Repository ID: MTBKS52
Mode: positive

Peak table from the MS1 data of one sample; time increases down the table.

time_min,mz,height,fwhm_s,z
7.09,131.966,9.1e0,4,-
7.09,527.150,4.1e1,5,-
7.09,158.005,2.9e1,17,-
7.09,115.963,1.6e1,3,-
7.09,111.521,1.1e1,5,-
7.09,117.958,9.1e0,9,-
7.10,114.971,1.6e1,6,-
7.11,332.091,3.1e1,6,-
7.13,159.964,1.7e1,4,-
7.13,113.014,7.1e0,4,-
7.14,294.221,2.3e1,4,-
7.14,100.512,1.1e1,5,-
7.15,266.062,3.2e1,8,-
7.15,528.143,1.0e1,4,-
7.16,171.993,1.9e1,6,-
7.16,126.957,6.5e0,3,-
7.17,385.157,2.2e1,5,-
7.18,143.043,9.2e0,4,-
7.19,712.370,9.1e0,5,-
7.19,129.953,6.1e0,5,-
7.20,195.138,5.0e1,6,-
7.20,384.148,1.0e1,5,-
7.20,362.139,1.3e1,5,-
7.21,149.136,2.4e1,6,-
7.22,111.521,7.1e0,3,-
7.22,112.519,5.1e0,5,-
7.25,497.140,1.8e1,4,-
7.26,102.010,1.4e1,6,-
7.26,129.949,6.1e0,3,-
7.28,110.018,2.8e1,50,-
7.28,139.983,1.9e1,5,-
7.28,130.004,1.3e1,6,-
7.29,182.974,1.5e1,3,-
7.29,241.884,1.1e1,4,-
7.29,111.517,7.1e0,6,-
7.30,485.270,8.1e0,4,-
7.31,147.975,5.9e0,5,-
7.32,659.132,1.6e1,7,-
7.32,114.975,1.3e1,7,-
7.34,111.520,1.1e1,14,-
